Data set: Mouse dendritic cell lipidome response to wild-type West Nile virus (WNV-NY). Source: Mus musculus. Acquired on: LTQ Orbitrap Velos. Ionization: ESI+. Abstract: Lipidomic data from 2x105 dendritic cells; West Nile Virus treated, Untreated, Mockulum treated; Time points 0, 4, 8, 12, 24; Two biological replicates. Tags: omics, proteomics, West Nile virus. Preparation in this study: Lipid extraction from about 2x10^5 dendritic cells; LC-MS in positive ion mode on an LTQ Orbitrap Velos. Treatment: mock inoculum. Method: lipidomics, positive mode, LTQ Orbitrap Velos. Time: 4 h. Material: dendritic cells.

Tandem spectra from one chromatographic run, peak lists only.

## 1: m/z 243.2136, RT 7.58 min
109.116 ... 6.6 | 121.099 ... 15.6 | 131.025 ... 38.8 | 133.071 ... 15.4 | 135.108 ... 19.2 | 145.056 ... 39.1 | 147.030 ... 33.9 | 149.077 ... 14.7 | 159.103 ... 65.7 | 161.089 ... 49.5 | 163.068 ... 7.0 | 171.139 ... 17.1 | 173.097 ... 100.0 | 175.083 ... 22.1 | 187.100 ... 89.1 | 201.091 ... 58.4 | 215.197 ... 41.5 | 225.083 ... 31.8

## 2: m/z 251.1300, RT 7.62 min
117.148 ... 6.7 | 135.178 ... 6.1 | 137.156 ... 3.1 | 149.036 ... 18.5 | 153.105 ... 3.3 | 167.158 ... 5.1 | 175.011 ... 14.6 | 177.012 ... 87.5 | 191.152 ... 7.9 | 193.192 ... 4.6 | 195.093 ... 20.3 | 205.115 ... 31.0 | 209.064 ... 15.4 | 215.177 ... 13.8 | 219.118 ... 100.0 | 220.223 ... 2.3 | 223.086 ... 30.3 | 233.167 ... 68.4

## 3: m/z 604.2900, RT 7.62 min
109.102 ... 30.3 | 119.087 ... 3.4 | 137.098 ... 4.2 | 155.108 ... 71.0 | 172.135 ... 100.0 | 173.119 ... 32.7 | 321.031 ... 10.0 | 369.187 ... 4.2 | 377.095 ... 71.5 | 415.148 ... 2.9 | 433.158 ... 46.7 | 531.194 ... 3.2 | 569.249 ... 2.7 | 587.258 ... 25.2 | 604.293 ... 3.1

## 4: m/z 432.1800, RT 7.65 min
98.985 ... 2.0 | 144.923 ... 0.8 | 147.118 ... 15.0 | 159.083 ... 0.9 | 161.134 ... 1.2 | 163.018 ... 2.0 | 189.166 ... 1.2 | 215.145 ... 2.7 | 223.054 ... 5.3 | 226.989 ... 1.2 | 245.000 ... 24.3 | 279.117 ... 2.7 | 321.032 ... 7.4 | 331.132 ... 3.5 | 344.216 ... 0.9 | 377.095 ... 13.9 | 417.112 ... 1.7 | 432.175 ... 100.0

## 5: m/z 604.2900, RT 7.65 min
154.985 ... 11.2 | 172.097 ... 58.3 | 279.140 ... 4.0 | 377.085 ... 15.5 | 433.191 ... 65.9 | 433.793 ... 2.0 | 441.393 ... 2.6 | 493.260 ... 3.1 | 532.768 ... 4.6 | 541.465 ... 2.2 | 546.475 ... 2.1 | 549.182 ... 2.7 | 553.488 ... 4.0 | 559.351 ... 4.1 | 569.525 ... 7.1 | 586.298 ... 14.3 | 587.345 ... 100.0 | 595.511 ... 2.9

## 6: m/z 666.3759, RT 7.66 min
215.145 ... 4.3 | 223.054 ... 4.5 | 271.208 ... 7.6 | 279.117 ... 10.3 | 335.181 ... 10.9 | 433.158 ... 5.9 | 453.127 ... 8.7 | 509.190 ... 42.5 | 565.253 ... 16.6 | 621.316 ... 100.0

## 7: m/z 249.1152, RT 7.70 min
119.158 ... 3.2 | 125.091 ... 2.1 | 137.017 ... 3.3 | 141.134 ... 9.9 | 147.124 ... 2.5 | 161.209 ... 8.2 | 163.141 ... 2.8 | 177.191 ... 4.1 | 179.128 ... 3.1 | 189.131 ... 4.2 | 193.093 ... 12.5 | 213.157 ... 3.0 | 217.116 ... 100.0 | 218.178 ... 2.5 | 221.230 ... 6.4 | 230.267 ... 2.5 | 231.253 ... 97.0 | 232.279 ... 3.0

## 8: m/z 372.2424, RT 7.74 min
115.091 ... 20.1 | 258.240 ... 14.4 | 260.303 ... 32.0 | 295.202 ... 24.1 | 296.174 ... 11.8 | 298.196 ... 10.2 | 309.271 ... 46.0 | 312.285 ... 37.5 | 316.202 ... 12.6 | 323.255 ... 57.8 | 326.283 ... 12.9 | 327.154 ... 78.4 | 330.102 ... 17.3 | 336.333 ... 33.2 | 340.189 ... 33.4 | 354.204 ... 72.4 | 355.221 ... 75.0 | 356.116 ... 100.0

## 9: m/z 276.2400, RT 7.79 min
135.110 ... 2.1 | 149.097 ... 4.6 | 161.055 ... 5.0 | 163.137 ... 2.4 | 175.099 ... 5.5 | 177.125 ... 2.2 | 217.157 ... 2.2 | 220.095 ... 2.4 | 231.229 ... 3.0 | 241.141 ... 26.0 | 258.176 ... 16.9 | 259.144 ... 100.0

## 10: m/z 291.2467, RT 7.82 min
114.899 ... 9.4 | 147.179 ... 7.5 | 161.118 ... 10.0 | 165.066 ... 9.3 | 179.190 ... 11.3 | 193.118 ... 14.1 | 203.115 ... 42.9 | 207.195 ... 9.1 | 217.103 ... 7.8 | 231.181 ... 24.8 | 235.228 ... 48.6 | 245.151 ... 24.7 | 249.200 ... 15.5 | 255.231 ... 41.0 | 259.121 ... 84.9 | 263.240 ... 18.8 | 273.037 ... 100.0 | 274.191 ... 59.3

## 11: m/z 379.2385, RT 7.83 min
129.096 ... 2.5 | 151.020 ... 2.5 | 252.828 ... 2.5 | 281.860 ... 2.3 | 285.186 ... 4.6 | 286.191 ... 22.7 | 291.243 ... 3.4 | 298.227 ... 18.7 | 316.238 ... 7.2 | 323.038 ... 2.3 | 326.224 ... 6.6 | 343.229 ... 2.8 | 344.234 ... 100.0 | 347.178 ... 3.6 | 348.266 ... 2.4 | 361.194 ... 3.2 | 361.265 ... 2.4 | 362.244 ... 34.8

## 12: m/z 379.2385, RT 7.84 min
163.050 ... 11.6 | 219.133 ... 39.4 | 241.074 ... 2.5 | 286.187 ... 4.1 | 298.174 ... 3.3 | 305.347 ... 5.9 | 306.104 ... 46.0 | 307.209 ... 3.1 | 323.155 ... 2.9 | 333.277 ... 2.4 | 343.221 ... 23.8 | 344.200 ... 100.0 | 344.835 ... 4.1 | 347.235 ... 11.7 | 360.291 ... 4.3 | 361.211 ... 37.2 | 362.163 ... 52.7 | 379.239 ... 3.2

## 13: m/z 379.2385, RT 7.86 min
163.041 ... 11.1 | 219.143 ... 35.2 | 241.104 ... 4.6 | 286.181 ... 5.1 | 292.225 ... 2.0 | 306.079 ... 41.8 | 316.042 ... 2.1 | 319.233 ... 3.4 | 322.890 ... 2.1 | 343.210 ... 20.2 | 344.216 ... 100.0 | 345.057 ... 3.9 | 347.175 ... 9.9 | 360.415 ... 6.3 | 361.250 ... 35.7 | 362.211 ... 49.0

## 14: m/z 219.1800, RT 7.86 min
95.050 ... 2.2 | 105.046 ... 2.6 | 141.002 ... 24.9 | 191.036 ... 0.5 | 191.088 ... 1.9 | 191.145 ... 0.7 | 201.130 ... 0.5 | 203.145 ... 0.9 | 219.177 ... 100.0

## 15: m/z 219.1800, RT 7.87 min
121.045 ... 15.7 | 123.085 ... 2.7 | 135.116 ... 7.1 | 137.089 ... 7.2 | 140.981 ... 100.0 | 141.986 ... 4.9 | 145.164 ... 10.1 | 149.151 ... 12.1 | 159.095 ... 5.9 | 161.156 ... 8.3 | 163.193 ... 26.7 | 177.219 ... 9.3 | 178.055 ... 3.0 | 183.158 ... 2.7 | 191.159 ... 40.9 | 201.145 ... 85.5 | 203.183 ... 19.1 | 204.125 ... 5.4

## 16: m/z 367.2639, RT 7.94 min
170.108 ... 7.8 | 175.079 ... 2.2 | 209.197 ... 5.7 | 277.228 ... 4.9 | 290.168 ... 3.5 | 293.169 ... 2.3 | 295.189 ... 4.9 | 307.233 ... 100.0 | 308.110 ... 4.3 | 309.220 ... 4.0 | 311.194 ... 4.3 | 322.242 ... 7.3 | 331.200 ... 3.5 | 332.312 ... 3.6 | 335.178 ... 11.8 | 339.251 ... 2.1 | 349.265 ... 25.2 | 350.232 ... 5.9

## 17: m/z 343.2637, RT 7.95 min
154.160 ... 4.2 | 155.203 ... 8.6 | 172.064 ... 92.1 | 181.123 ... 3.6 | 198.092 ... 12.9 | 240.245 ... 4.8 | 243.144 ... 7.2 | 271.176 ... 3.8 | 277.178 ... 4.8 | 290.260 ... 11.0 | 294.192 ... 39.8 | 295.229 ... 39.5 | 297.232 ... 9.6 | 298.342 ... 3.8 | 311.190 ... 6.7 | 312.993 ... 4.0 | 325.199 ... 100.0 | 326.170 ... 48.2

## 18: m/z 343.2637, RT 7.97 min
155.162 ... 9.6 | 172.091 ... 95.2 | 198.141 ... 10.7 | 225.184 ... 4.4 | 243.176 ... 10.4 | 271.220 ... 8.2 | 277.265 ... 5.8 | 290.210 ... 10.4 | 294.226 ... 35.0 | 295.229 ... 40.7 | 297.209 ... 16.0 | 298.270 ... 6.6 | 299.331 ... 5.5 | 307.215 ... 3.6 | 311.214 ... 3.3 | 313.097 ... 4.0 | 325.259 ... 100.0 | 326.226 ... 56.8

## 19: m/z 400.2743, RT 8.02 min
199.159 ... 5.1 | 214.144 ... 10.3 | 255.171 ... 4.3 | 267.072 ... 19.6 | 299.156 ... 14.0 | 300.201 ... 26.5 | 323.065 ... 100.0 | 324.863 ... 4.9 | 328.285 ... 5.9 | 337.168 ... 18.8 | 340.246 ... 8.5 | 354.071 ... 10.4 | 355.206 ... 54.9 | 365.346 ... 4.5 | 368.244 ... 84.3 | 382.197 ... 49.8 | 383.302 ... 20.4 | 386.288 ... 5.4

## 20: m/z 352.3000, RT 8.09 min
199.026 ... 5.9 | 210.108 ... 6.5 | 236.130 ... 5.4 | 270.113 ... 10.6 | 282.165 ... 100.0 | 289.159 ... 7.6 | 291.961 ... 18.3 | 292.928 ... 6.7 | 294.240 ... 28.1 | 296.211 ... 5.6 | 307.254 ... 40.8 | 311.066 ... 5.6 | 316.198 ... 44.5 | 317.232 ... 14.8 | 320.235 ... 21.2 | 323.229 ... 6.1 | 334.277 ... 62.3 | 335.254 ... 64.3

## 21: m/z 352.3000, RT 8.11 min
200.225 ... 9.3 | 252.267 ... 10.5 | 270.204 ... 8.3 | 278.207 ... 11.2 | 282.179 ... 100.0 | 290.234 ... 8.3 | 292.222 ... 14.2 | 294.302 ... 25.3 | 296.255 ... 13.7 | 306.214 ... 7.0 | 307.230 ... 14.7 | 310.242 ... 6.8 | 316.249 ... 52.7 | 317.277 ... 7.6 | 320.173 ... 18.2 | 321.146 ... 7.3 | 334.328 ... 79.4 | 335.247 ... 91.0

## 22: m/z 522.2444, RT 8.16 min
170.010 ... 4.4 | 303.111 ... 48.4 | 304.197 ... 13.4 | 369.243 ... 6.7 | 449.316 ... 6.3 | 451.265 ... 7.4 | 459.294 ... 5.0 | 462.147 ... 6.8 | 465.207 ... 4.6 | 466.366 ... 4.8 | 467.809 ... 4.9 | 477.298 ... 8.9 | 480.292 ... 100.0 | 490.190 ... 15.8 | 493.370 ... 15.7 | 503.554 ... 3.9 | 505.358 ... 17.5 | 513.832 ... 7.9

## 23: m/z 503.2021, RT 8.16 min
135.022 ... 2.7 | 313.123 ... 3.6 | 315.043 ... 19.1 | 369.187 ... 4.5 | 391.075 ... 4.8 | 447.138 ... 100.0 | 503.201 ... 78.6

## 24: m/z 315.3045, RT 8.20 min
187.163 ... 6.4 | 212.159 ... 2.2 | 243.195 ... 28.9 | 245.190 ... 5.1 | 252.262 ... 2.2 | 254.249 ... 3.0 | 255.229 ... 5.9 | 259.128 ... 16.4 | 269.243 ... 20.3 | 270.337 ... 100.0 | 271.237 ... 6.7 | 273.254 ... 5.3 | 279.232 ... 3.2 | 283.193 ... 4.4 | 287.303 ... 7.8 | 297.226 ... 59.0 | 298.310 ... 8.4 | 307.236 ... 4.4

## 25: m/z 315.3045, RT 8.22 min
109.127 ... 3.2 | 187.148 ... 7.6 | 215.180 ... 6.1 | 239.301 ... 3.1 | 241.251 ... 3.4 | 243.146 ... 29.6 | 245.272 ... 3.1 | 255.185 ... 4.3 | 259.181 ... 20.7 | 269.204 ... 19.3 | 270.249 ... 100.0 | 271.190 ... 7.1 | 273.265 ... 4.5 | 279.203 ... 4.9 | 283.149 ... 3.9 | 287.245 ... 3.5 | 297.217 ... 71.6 | 298.264 ... 15.5

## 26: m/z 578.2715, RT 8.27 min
128.066 ... 6.6 | 369.194 ... 8.4 | 451.247 ... 3.4 | 520.274 ... 18.1 | 522.281 ... 6.0 | 560.289 ... 100.0 | 561.408 ... 3.2

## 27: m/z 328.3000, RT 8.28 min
170.106 ... 46.2 | 201.087 ... 8.1 | 250.958 ... 56.0 | 251.939 ... 16.2 | 253.013 ... 83.1 | 256.272 ... 10.3 | 268.310 ... 19.9 | 269.125 ... 22.5 | 274.275 ... 11.9 | 282.285 ... 17.7 | 283.308 ... 35.2 | 292.231 ... 50.2 | 293.199 ... 7.0 | 294.105 ... 7.2 | 296.265 ... 9.4 | 297.211 ... 8.9 | 310.195 ... 100.0 | 311.245 ... 45.5

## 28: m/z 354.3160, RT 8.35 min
98.043 ... 5.8 | 103.077 ... 100.0 | 106.037 ... 7.2 | 115.040 ... 9.6 | 116.835 ... 7.8 | 125.983 ... 7.8 | 213.009 ... 6.9 | 285.013 ... 58.5

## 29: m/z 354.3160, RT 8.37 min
103.074 ... 37.2 | 175.136 ... 30.0 | 193.179 ... 2.7 | 194.154 ... 4.1 | 231.289 ... 2.7 | 253.177 ... 10.5 | 267.100 ... 19.2 | 282.284 ... 6.3 | 291.253 ... 8.4 | 298.235 ... 5.6 | 309.256 ... 100.0 | 318.209 ... 4.2 | 322.199 ... 21.9 | 323.082 ... 5.4 | 326.350 ... 3.0 | 336.307 ... 36.6 | 337.293 ... 27.1 | 338.107 ... 3.0

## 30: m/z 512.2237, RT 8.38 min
353.177 ... 4.1 | 403.339 ... 3.6 | 425.385 ... 3.1 | 431.134 ... 3.9 | 440.368 ... 3.5 | 446.885 ... 3.1 | 449.341 ... 8.3 | 452.185 ... 5.2 | 454.351 ... 6.3 | 467.355 ... 13.0 | 471.188 ... 8.0 | 477.378 ... 4.7 | 482.173 ... 3.2 | 493.365 ... 3.7 | 494.297 ... 23.7 | 495.247 ... 100.0 | 496.311 ... 5.2 | 503.681 ... 3.1

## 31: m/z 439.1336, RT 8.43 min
179.015 ... 4.5 | 194.961 ... 10.6 | 257.082 ... 2.1 | 283.047 ... 6.4 | 313.062 ... 100.0 | 314.169 ... 5.3 | 379.242 ... 2.3 | 383.078 ... 28.1 | 393.296 ... 11.3 | 394.290 ... 5.9 | 403.298 ... 2.1 | 407.190 ... 3.2 | 420.315 ... 6.8 | 421.321 ... 26.5 | 422.316 ... 2.8

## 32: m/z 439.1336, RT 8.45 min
195.014 ... 10.5 | 209.083 ... 2.1 | 283.073 ... 9.5 | 313.095 ... 100.0 | 313.942 ... 5.0 | 365.321 ... 2.2 | 383.037 ... 23.7 | 393.241 ... 13.9 | 394.341 ... 7.4 | 403.458 ... 2.4 | 407.311 ... 2.5 | 409.119 ... 2.7 | 420.336 ... 9.2 | 421.256 ... 25.8 | 422.414 ... 2.8

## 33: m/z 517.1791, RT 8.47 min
334.942 ... 6.6 | 415.268 ... 8.1 | 432.369 ... 10.7 | 443.281 ... 8.1 | 453.349 ... 15.7 | 454.398 ... 11.2 | 457.359 ... 18.3 | 459.019 ... 11.8 | 461.262 ... 22.0 | 471.362 ... 24.8 | 472.345 ... 20.1 | 481.655 ... 13.2 | 482.415 ... 14.3 | 485.292 ... 13.9 | 489.719 ... 10.7 | 499.362 ... 100.0 | 500.305 ... 46.0 | 508.148 ... 11.8

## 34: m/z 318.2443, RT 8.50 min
135.100 ... 4.1 | 136.103 ... 17.1 | 183.166 ... 53.1 | 206.129 ... 34.3 | 221.075 ... 4.5 | 224.218 ... 5.6 | 248.295 ... 4.1 | 255.197 ... 4.0 | 259.212 ... 6.2 | 262.087 ... 6.1 | 272.236 ... 9.2 | 273.307 ... 16.1 | 274.292 ... 4.1 | 282.242 ... 9.2 | 286.140 ... 7.2 | 300.218 ... 100.0 | 301.245 ... 74.9 | 309.803 ... 4.2

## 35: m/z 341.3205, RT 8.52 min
105.114 ... 8.2 | 205.195 ... 9.5 | 220.858 ... 8.6 | 261.224 ... 15.0 | 282.214 ... 8.5 | 287.223 ... 18.7 | 324.988 ... 14.3 | 341.319 ... 100.0

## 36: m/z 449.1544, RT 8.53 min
147.118 ... 3.5 | 163.053 ... 4.1 | 260.995 ... 20.1 | 337.027 ... 51.3 | 392.115 ... 3.2 | 393.090 ... 100.0 | 449.152 ... 29.7

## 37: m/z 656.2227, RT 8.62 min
370.375 ... 2.0 | 496.400 ... 2.3 | 565.670 ... 4.3 | 571.353 ... 4.2 | 596.442 ... 3.5 | 597.502 ... 3.2 | 599.235 ... 12.5 | 600.382 ... 6.5 | 611.309 ... 100.0 | 613.136 ... 2.0 | 624.427 ... 3.9 | 637.487 ... 8.3 | 638.390 ... 3.0 | 639.353 ... 13.6 | 645.700 ... 12.2 | 647.888 ... 2.4

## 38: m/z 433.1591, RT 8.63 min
159.062 ... 2.4 | 215.162 ... 10.8 | 223.049 ... 9.4 | 227.051 ... 2.5 | 245.008 ... 14.5 | 271.272 ... 3.1 | 279.108 ... 30.8 | 321.017 ... 42.1 | 335.178 ... 12.3 | 377.110 ... 100.0 | 377.802 ... 4.3 | 387.301 ... 2.1 | 388.269 ... 5.6 | 415.414 ... 2.5 | 416.400 ... 2.1

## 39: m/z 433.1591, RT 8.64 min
159.064 ... 2.4 | 215.088 ... 9.6 | 222.986 ... 11.7 | 244.974 ... 14.7 | 279.078 ... 33.6 | 320.981 ... 37.3 | 322.911 ... 2.9 | 335.179 ... 8.4 | 377.087 ... 100.0 | 377.966 ... 2.1 | 388.301 ... 3.8 | 415.260 ... 3.2

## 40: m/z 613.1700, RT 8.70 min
555.253 ... 19.1 | 556.186 ... 100.0 | 557.094 ... 53.6 | 557.772 ... 2.7

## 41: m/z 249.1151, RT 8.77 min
123.160 ... 3.8 | 137.094 ... 4.6 | 149.135 ... 4.6 | 161.128 ... 7.1 | 165.147 ... 3.5 | 175.160 ... 4.6 | 176.175 ... 3.2 | 177.115 ... 3.0 | 179.087 ... 2.9 | 189.229 ... 3.3 | 191.225 ... 10.6 | 193.082 ... 11.4 | 205.232 ... 5.1 | 214.246 ... 5.2 | 217.061 ... 100.0 | 221.163 ... 14.8 | 231.226 ... 63.6 | 232.143 ... 7.2

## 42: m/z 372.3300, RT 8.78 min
156.117 ... 76.1 | 199.251 ... 40.5 | 258.106 ... 44.1 | 260.211 ... 11.4 | 270.219 ... 9.9 | 295.237 ... 9.3 | 302.056 ... 9.6 | 309.301 ... 17.4 | 323.074 ... 36.6 | 326.399 ... 11.5 | 327.250 ... 100.0 | 330.016 ... 23.7 | 336.312 ... 43.3 | 337.240 ... 20.0 | 340.210 ... 17.9 | 354.329 ... 51.5 | 355.268 ... 91.3 | 356.104 ... 94.6

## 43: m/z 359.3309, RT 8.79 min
95.938 ... 15.2 | 116.054 ... 27.6 | 155.146 ... 26.9 | 205.124 ... 80.1 | 251.239 ... 35.3 | 279.235 ... 96.1 | 288.200 ... 18.6 | 296.262 ... 51.6 | 313.220 ... 100.0 | 327.059 ... 24.9 | 327.398 ... 15.9 | 339.138 ... 14.8 | 341.214 ... 41.0 | 342.243 ... 26.1

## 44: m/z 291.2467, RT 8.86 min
162.991 ... 10.5 | 173.079 ... 6.3 | 175.202 ... 12.7 | 193.133 ... 8.5 | 207.238 ... 9.2 | 217.038 ... 12.5 | 221.134 ... 7.5 | 231.194 ... 12.1 | 235.105 ... 15.6 | 245.186 ... 12.5 | 249.209 ... 11.9 | 255.162 ... 12.2 | 256.176 ... 6.9 | 259.159 ... 79.8 | 261.091 ... 16.3 | 263.226 ... 19.1 | 273.254 ... 100.0 | 274.175 ... 69.6

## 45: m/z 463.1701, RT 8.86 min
147.118 ... 4.5 | 275.011 ... 34.3 | 351.043 ... 26.9 | 407.106 ... 100.0 | 463.169 ... 37.4

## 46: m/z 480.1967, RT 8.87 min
165.033 ... 4.5 | 331.134 ... 10.2 | 339.043 ... 2.6 | 369.185 ... 2.6 | 377.095 ... 15.1 | 387.197 ... 27.1 | 395.106 ... 59.0 | 407.105 ... 3.2 | 424.134 ... 2.4 | 433.159 ... 34.9 | 451.169 ... 100.0 | 480.196 ... 21.6

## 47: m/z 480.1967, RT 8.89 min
387.190 ... 2.0 | 395.127 ... 4.4 | 424.174 ... 10.3 | 433.199 ... 7.9 | 451.168 ... 100.0 | 451.839 ... 3.4 | 462.234 ... 5.5 | 463.201 ... 57.8

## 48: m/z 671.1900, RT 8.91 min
423.004 ... 12.2 | 499.041 ... 3.1 | 555.100 ... 58.2 | 556.104 ... 7.9 | 611.163 ... 100.0 | 612.167 ... 16.3

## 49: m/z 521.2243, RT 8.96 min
181.028 ... 24.2 | 235.075 ... 7.7 | 283.112 ... 7.4 | 300.992 ... 3.0 | 303.173 ... 3.8 | 313.123 ... 25.1 | 333.016 ... 7.9 | 353.298 ... 2.9 | 355.038 ... 4.1 | 369.187 ... 100.0 | 393.094 ... 7.2 | 411.101 ... 51.3 | 420.186 ... 3.0 | 449.192 ... 10.7 | 465.150 ... 67.6 | 467.165 ... 25.0 | 494.661 ... 3.0 | 499.013 ... 3.7

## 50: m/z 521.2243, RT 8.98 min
293.193 ... 4.8 | 369.252 ... 22.0 | 393.183 ... 2.6 | 411.122 ... 7.2 | 445.350 ... 10.4 | 449.224 ... 28.5 | 451.321 ... 4.1 | 452.217 ... 2.9 | 463.393 ... 6.7 | 465.137 ... 100.0 | 466.140 ... 5.0 | 467.190 ... 18.1 | 489.258 ... 5.2 | 502.382 ... 3.8 | 503.331 ... 23.2 | 504.276 ... 11.6 | 509.753 ... 7.1 | 512.075 ... 4.2

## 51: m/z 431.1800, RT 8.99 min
147.015 ... 6.8 | 173.088 ... 7.9 | 208.995 ... 6.3 | 229.084 ... 17.9 | 239.148 ... 7.5 | 318.951 ... 39.3 | 319.972 ... 4.4 | 320.910 ... 46.7 | 321.939 ... 3.9 | 343.169 ... 12.4 | 371.231 ... 5.5 | 375.133 ... 100.0 | 375.982 ... 4.1 | 385.272 ... 11.3 | 395.283 ... 4.8 | 412.332 ... 6.0 | 413.248 ... 33.8 | 414.271 ... 10.6

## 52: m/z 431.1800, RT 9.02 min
146.980 ... 3.4 | 208.920 ... 8.1 | 210.996 ... 6.2 | 229.102 ... 9.5 | 239.073 ... 5.5 | 285.147 ... 3.1 | 318.953 ... 50.3 | 320.012 ... 4.8 | 320.936 ... 100.0 | 321.947 ... 3.9 | 343.020 ... 18.2 | 375.119 ... 71.6 | 376.180 ... 3.9 | 385.309 ... 4.5 | 395.173 ... 4.3 | 399.230 ... 6.8 | 413.235 ... 29.8 | 414.287 ... 5.8

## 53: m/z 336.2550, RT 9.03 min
151.113 ... 11.1 | 163.161 ... 9.1 | 181.157 ... 8.8 | 261.215 ... 8.7 | 263.296 ... 6.8 | 272.217 ... 9.5 | 276.239 ... 12.9 | 279.133 ... 11.3 | 280.026 ... 21.9 | 291.285 ... 36.2 | 300.245 ... 7.8 | 301.330 ... 13.5 | 304.133 ... 32.1 | 305.167 ... 21.0 | 306.288 ... 8.3 | 308.248 ... 18.7 | 318.272 ... 89.8 | 319.222 ... 100.0

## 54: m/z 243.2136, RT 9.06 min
105.096 ... 3.6 | 109.135 ... 6.8 | 119.026 ... 9.0 | 121.049 ... 14.1 | 131.029 ... 23.7 | 133.078 ... 10.6 | 135.063 ... 19.3 | 145.042 ... 36.4 | 147.088 ... 28.1 | 149.183 ... 9.4 | 159.065 ... 52.0 | 161.083 ... 52.7 | 163.162 ... 7.2 | 173.106 ... 100.0 | 175.116 ... 19.9 | 187.135 ... 79.8 | 201.156 ... 52.6 | 215.128 ... 36.0

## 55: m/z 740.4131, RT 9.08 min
243.217 ... 14.0 | 261.173 ... 26.8 | 278.238 ... 100.0 | 279.032 ... 3.6 | 407.203 ... 6.1 | 463.164 ... 45.9 | 723.570 ... 2.6

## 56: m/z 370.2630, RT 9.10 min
181.029 ... 3.5 | 209.119 ... 11.9 | 237.115 ... 100.0 | 265.180 ... 2.5 | 269.141 ... 36.1 | 293.178 ... 56.7 | 317.251 ... 4.1 | 325.204 ... 20.1 | 328.085 ... 5.7 | 334.238 ... 2.4 | 353.112 ... 70.0

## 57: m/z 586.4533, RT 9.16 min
278.172 ... 45.6 | 309.195 ... 20.3 | 327.213 ... 8.2 | 455.238 ... 22.9 | 461.348 ... 13.5 | 465.321 ... 12.4 | 488.742 ... 8.7 | 501.181 ... 19.5 | 524.391 ... 8.8 | 530.328 ... 11.1 | 533.452 ... 9.0 | 541.346 ... 10.8 | 554.271 ... 10.8 | 555.221 ... 8.8 | 557.934 ... 18.5 | 568.605 ... 52.7 | 569.532 ... 100.0 | 570.799 ... 9.3

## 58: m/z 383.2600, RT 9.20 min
88.091 ... 3.0 | 278.253 ... 100.0 | 281.332 ... 2.4 | 293.295 ... 8.6 | 296.245 ... 6.9 | 299.366 ... 3.1 | 309.106 ... 3.1 | 311.268 ... 3.0 | 323.264 ... 6.0 | 325.338 ... 5.5 | 327.169 ... 15.4 | 337.355 ... 5.1 | 338.289 ... 3.6 | 346.663 ... 2.3 | 351.150 ... 13.0 | 355.269 ... 3.6 | 365.310 ... 51.0 | 366.403 ... 8.8

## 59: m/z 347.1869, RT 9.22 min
176.079 ... 5.7 | 238.261 ... 4.6 | 257.190 ... 5.9 | 259.072 ... 4.8 | 269.270 ... 6.1 | 271.190 ... 4.4 | 275.234 ... 5.6 | 276.208 ... 8.6 | 277.234 ... 9.3 | 287.142 ... 5.9 | 291.095 ... 100.0 | 301.217 ... 16.2 | 311.273 ... 6.4 | 312.353 ... 9.0 | 315.190 ... 15.6 | 319.212 ... 10.5 | 329.224 ... 88.9 | 330.243 ... 26.6

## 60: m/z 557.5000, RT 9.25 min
505.432 ... 4.3 | 522.504 ... 21.7 | 523.464 ... 25.3 | 539.438 ... 3.5 | 540.506 ... 100.0
